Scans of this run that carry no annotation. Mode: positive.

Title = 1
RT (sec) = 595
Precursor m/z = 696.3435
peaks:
	[337.025]=9
	[393.088]=14
	[525.178]=14
	[581.243]=56
	[582.247]=16
	[637.307]=25
	[638.312]=7
	[659.288]=100
	[660.292]=23
//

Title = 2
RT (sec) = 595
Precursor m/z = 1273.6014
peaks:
	[581.243]=24
	[582.248]=7
	[637.307]=100
	[638.310]=34
	[639.313]=8
//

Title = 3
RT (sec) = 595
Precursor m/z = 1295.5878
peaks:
	[637.307]=18
	[638.309]=11
	[659.289]=100
	[660.291]=37
	[661.295]=8
//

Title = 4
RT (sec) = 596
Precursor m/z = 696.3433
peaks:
	[337.023]=8
	[393.086]=15
	[525.182]=15
	[552.535]=4
	[581.243]=56
	[582.246]=19
	[637.307]=29
	[638.308]=11
	[659.289]=100
	[660.294]=25
//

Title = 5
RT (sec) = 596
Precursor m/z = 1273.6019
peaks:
	[581.246]=28
	[582.249]=7
	[637.306]=100
	[638.309]=34
	[639.313]=9
//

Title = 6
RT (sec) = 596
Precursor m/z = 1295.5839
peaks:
	[637.303]=14
	[638.314]=10
	[659.291]=100
	[660.293]=37
	[661.287]=6
//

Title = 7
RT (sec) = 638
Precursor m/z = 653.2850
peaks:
	[99.022]=34
	[121.059]=14
	[123.037]=8
	[137.056]=9
	[147.113]=26
	[181.080]=8
	[197.004]=14
	[197.077]=9
	[209.077]=8
	[221.113]=8
	[237.111]=17
	[251.123]=8
	[273.033]=9
	[311.087]=14
	[323.156]=8
	[329.097]=39
	[353.000]=47
	[354.000]=8
	[409.062]=100
	[410.066]=16
	[465.122]=9
	[485.097]=13
	[541.159]=78
	[542.160]=25
	[597.221]=99
	[598.221]=16
	[599.228]=12
	[653.281]=37
//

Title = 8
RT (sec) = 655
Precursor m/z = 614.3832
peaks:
	[123.038]=29
	[126.052]=12
	[137.054]=15
	[138.052]=59
	[144.064]=9
	[168.063]=17
	[181.083]=17
	[183.060]=11
	[186.073]=12
	[195.098]=14
	[197.076]=8
	[207.100]=12
	[209.077]=8
	[237.106]=8
	[239.121]=7
	[252.268]=11
	[253.102]=9
	[255.118]=11
	[264.269]=100
	[265.272]=15
	[279.120]=7
	[282.280]=20
	[307.155]=7
	[309.166]=8
	[311.147]=8
	[325.166]=9
	[329.158]=15
	[520.509]=9
//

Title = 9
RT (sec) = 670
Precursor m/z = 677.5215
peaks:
	[123.038]=8
	[137.094]=6
	[181.083]=7
	[184.072]=100
	[193.084]=6
	[207.099]=6
	[209.074]=5
	[223.050]=6
	[223.091]=6
	[255.121]=7
	[271.203]=5
	[279.117]=8
	[307.192]=4
	[308.298]=5
	[312.291]=9
	[323.143]=6
	[326.301]=9
	[335.176]=5
	[363.172]=5
	[365.195]=5
	[453.128]=6
	[509.186]=30
	[511.187]=4
	[520.508]=8
	[536.505]=83
	[537.512]=32
	[538.520]=70
	[539.524]=17
//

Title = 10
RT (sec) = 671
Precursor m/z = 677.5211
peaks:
	[109.094]=5
	[123.038]=13
	[124.994]=8
	[181.081]=9
	[184.072]=100
	[185.076]=8
	[193.085]=5
	[195.097]=5
	[197.075]=5
	[221.112]=5
	[249.111]=5
	[253.104]=6
	[266.285]=5
	[270.284]=6
	[308.295]=5
	[312.291]=7
	[313.161]=6
	[326.305]=10
	[329.155]=5
	[341.155]=5
	[345.155]=5
	[453.118]=6
	[520.507]=7
	[536.505]=73
	[537.507]=22
	[538.522]=54
	[539.522]=24
	[675.513]=5
//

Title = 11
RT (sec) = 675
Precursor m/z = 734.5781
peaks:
	[123.038]=13
	[179.066]=4
	[181.080]=8
	[184.071]=100
	[185.070]=5
	[193.080]=7
	[237.113]=4
	[255.120]=11
	[264.269]=25
	[265.253]=11
	[272.258]=7
	[282.279]=79
	[283.283]=22
	[300.289]=29
	[301.296]=6
	[318.300]=8
	[393.195]=4
	[518.488]=5
	[536.508]=18
	[537.512]=11
	[554.516]=67
	[555.517]=27
	[556.527]=7
	[572.524]=14
	[573.526]=5
	[732.547]=4
//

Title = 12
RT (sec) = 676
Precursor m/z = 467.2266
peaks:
	[121.059]=70
	[123.038]=100
	[137.054]=45
	[153.054]=30
	[163.073]=44
	[164.077]=49
	[165.050]=44
	[181.081]=73
	[183.058]=31
	[193.084]=43
	[198.051]=33
	[209.079]=36
	[221.114]=55
	[223.091]=54
	[233.114]=32
	[235.096]=35
	[235.126]=27
	[237.111]=44
	[247.126]=31
	[251.086]=29
	[277.142]=42
	[281.138]=29
	[295.150]=52
	[351.149]=28
//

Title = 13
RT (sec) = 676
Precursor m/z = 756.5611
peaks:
	[123.038]=19
	[146.979]=8
	[151.073]=7
	[179.066]=6
	[179.105]=6
	[181.081]=18
	[184.071]=58
	[197.075]=6
	[207.094]=8
	[209.079]=9
	[223.097]=10
	[237.114]=6
	[253.105]=11
	[253.142]=7
	[255.121]=8
	[269.134]=8
	[309.169]=8
	[313.162]=7
	[329.154]=8
	[341.149]=11
	[349.197]=7
	[379.173]=7
	[395.206]=8
	[397.184]=7
	[399.204]=10
	[403.201]=8
	[411.184]=6
	[756.560]=100
//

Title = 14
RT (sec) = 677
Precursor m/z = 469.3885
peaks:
	[109.096]=5
	[121.058]=8
	[123.038]=23
	[137.055]=13
	[165.089]=5
	[181.085]=6
	[193.085]=10
	[195.100]=9
	[209.073]=10
	[221.112]=6
	[223.093]=5
	[237.109]=10
	[267.117]=7
	[277.142]=6
	[279.117]=7
	[279.155]=5
	[311.140]=7
	[469.389]=100
//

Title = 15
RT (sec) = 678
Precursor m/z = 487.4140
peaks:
	[109.095]=4
	[111.074]=3
	[121.056]=3
	[123.036]=5
	[137.054]=4
	[179.102]=5
	[181.082]=7
	[209.078]=4
	[221.078]=4
	[223.095]=3
	[237.109]=4
	[239.090]=4
	[255.122]=4
	[277.139]=4
	[485.395]=14
	[487.412]=100
//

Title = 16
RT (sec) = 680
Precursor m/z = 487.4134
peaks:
	[123.038]=12
	[123.080]=3
	[181.074]=3
	[195.099]=4
	[209.082]=7
	[221.118]=4
	[235.131]=4
	[237.114]=4
	[255.116]=5
	[485.391]=7
	[487.413]=100
//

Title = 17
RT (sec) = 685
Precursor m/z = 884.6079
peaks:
	[123.037]=3
	[137.051]=2
	[184.071]=2
	[193.077]=1
	[195.095]=3
	[197.076]=2
	[209.079]=2
	[211.091]=2
	[225.107]=1
	[235.132]=1
	[239.091]=1
	[279.113]=2
	[279.153]=1
	[283.026]=1
	[293.133]=1
	[295.152]=2
	[297.163]=1
	[321.152]=1
	[363.184]=1
	[385.184]=1
	[439.238]=1
	[605.552]=1
	[722.555]=2
	[884.606]=100
//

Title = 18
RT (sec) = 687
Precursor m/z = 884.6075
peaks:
	[123.037]=2
	[123.077]=1
	[137.052]=1
	[138.060]=1
	[165.050]=1
	[181.079]=1
	[184.076]=2
	[195.093]=1
	[197.075]=1
	[209.079]=1
	[223.093]=1
	[237.109]=1
	[251.124]=1
	[255.117]=1
	[279.003]=1
	[309.173]=1
	[335.222]=1
	[339.182]=1
	[361.273]=1
	[365.111]=1
	[365.194]=1
	[369.182]=1
	[453.219]=1
	[463.232]=1
	[465.241]=1
	[503.332]=1
	[722.550]=1
	[884.608]=100
//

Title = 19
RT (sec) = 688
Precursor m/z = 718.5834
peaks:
	[95.082]=17
	[123.039]=21
	[137.055]=15
	[181.085]=22
	[183.062]=13
	[184.072]=87
	[195.096]=15
	[197.080]=21
	[209.075]=26
	[255.122]=16
	[256.268]=19
	[264.268]=56
	[265.255]=28
	[282.280]=72
	[283.282]=25
	[300.292]=74
	[318.301]=47
	[319.305]=12
	[341.164]=14
	[387.202]=12
	[520.515]=14
	[538.523]=100
	[539.525]=55
	[540.527]=17
	[556.535]=39
	[557.539]=16
	[575.506]=59
	[576.506]=21
//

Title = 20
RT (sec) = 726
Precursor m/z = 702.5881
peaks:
	[123.038]=12
	[137.054]=13
	[179.063]=5
	[179.105]=5
	[181.082]=6
	[184.071]=31
	[193.083]=7
	[195.099]=5
	[197.076]=9
	[251.088]=5
	[251.124]=5
	[253.108]=5
	[255.119]=10
	[256.263]=25
	[266.285]=19
	[267.119]=5
	[284.296]=46
	[285.301]=9
	[302.306]=14
	[329.159]=8
	[341.152]=8
	[504.521]=8
	[522.528]=100
	[523.529]=35
	[524.533]=9
	[540.537]=14
	[541.543]=7
	[699.561]=5
//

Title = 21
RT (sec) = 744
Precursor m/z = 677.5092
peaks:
	[109.098]=7
	[111.114]=8
	[123.037]=19
	[128.028]=6
	[137.053]=18
	[163.070]=7
	[181.082]=18
	[193.086]=12
	[209.079]=19
	[221.115]=7
	[237.109]=9
	[255.118]=10
	[267.121]=11
	[295.149]=7
	[311.260]=17
	[313.163]=9
	[323.149]=7
	[341.162]=9
	[347.183]=7
	[361.202]=10
	[385.182]=9
	[435.289]=26
	[436.299]=8
	[590.481]=20
	[591.478]=10
	[675.431]=9
	[675.517]=7
	[677.505]=100
//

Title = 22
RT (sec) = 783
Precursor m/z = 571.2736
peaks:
	[121.059]=21
	[123.038]=100
	[137.054]=27
	[138.059]=11
	[165.051]=17
	[179.066]=11
	[179.104]=14
	[181.083]=42
	[183.062]=15
	[191.065]=10
	[193.081]=16
	[195.098]=26
	[197.078]=25
	[209.077]=32
	[223.092]=18
	[235.134]=11
	[237.109]=25
	[251.125]=13
	[253.105]=15
	[255.120]=27
	[267.120]=17
	[283.113]=9
	[297.136]=12
	[311.147]=12
	[313.162]=15
	[323.150]=10
	[325.164]=18
	[329.159]=15
//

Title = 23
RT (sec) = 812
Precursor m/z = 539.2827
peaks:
	[121.058]=6
	[123.038]=16
	[137.055]=6
	[153.051]=5
	[177.084]=6
	[179.066]=7
	[181.081]=10
	[193.082]=9
	[197.073]=5
	[207.097]=4
	[209.081]=5
	[221.116]=6
	[235.126]=5
	[237.110]=14
	[253.104]=6
	[267.118]=7
	[277.143]=5
	[279.123]=4
	[281.134]=7
	[281.295]=19
	[282.279]=100
	[283.116]=4
	[283.283]=21
	[293.134]=7
	[293.167]=4
	[295.114]=5
	[295.155]=5
	[299.306]=13
//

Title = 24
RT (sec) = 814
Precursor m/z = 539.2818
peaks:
	[123.038]=9
	[181.083]=4
	[281.296]=10
	[282.280]=100
	[283.282]=15
	[299.305]=14
//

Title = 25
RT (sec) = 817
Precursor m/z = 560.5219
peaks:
	[123.039]=55
	[137.053]=26
	[165.086]=13
	[179.065]=15
	[181.085]=31
	[183.060]=10
	[193.082]=18
	[195.098]=22
	[197.077]=20
	[209.080]=16
	[235.130]=12
	[239.121]=12
	[255.124]=23
	[293.169]=11
	[307.154]=10
	[309.128]=11
	[311.146]=18
	[311.179]=14
	[313.162]=14
	[319.230]=13
	[329.156]=11
	[459.388]=11
	[475.298]=10
	[557.296]=13
	[557.416]=15
	[557.487]=25
	[558.494]=12
	[560.520]=100
//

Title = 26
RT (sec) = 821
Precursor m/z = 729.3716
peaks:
	[123.038]=14
	[137.054]=10
	[181.082]=10
	[197.078]=6
	[209.079]=5
	[211.094]=7
	[221.112]=4
	[223.094]=6
	[237.114]=5
	[251.124]=5
	[253.105]=4
	[295.152]=6
	[329.156]=6
	[685.437]=100
	[686.441]=54
	[687.444]=15
	[727.630]=4
//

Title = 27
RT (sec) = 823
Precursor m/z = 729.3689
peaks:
	[685.437]=100
	[686.440]=56
	[687.441]=13
//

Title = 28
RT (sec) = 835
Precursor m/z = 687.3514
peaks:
	[121.059]=10
	[123.038]=48
	[137.056]=24
	[181.082]=16
	[183.061]=13
	[195.099]=16
	[197.077]=16
	[209.076]=13
	[223.094]=11
	[237.107]=21
	[251.127]=12
	[255.121]=25
	[267.121]=11
	[281.136]=9
	[283.110]=9
	[307.146]=14
	[311.140]=10
	[325.164]=9
	[329.162]=15
	[341.161]=9
	[349.207]=9
	[365.202]=9
	[381.186]=9
	[385.183]=10
	[387.197]=12
	[399.203]=11
	[685.437]=100
	[685.584]=12
//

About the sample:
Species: Homo sapiens
Acquired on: maXis
Extract: ethyl acetate and methanol
Clinical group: cystic fibrosis
Method: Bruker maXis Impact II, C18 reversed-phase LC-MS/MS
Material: sputum
Title: Longitudinal CF Sputum Samples
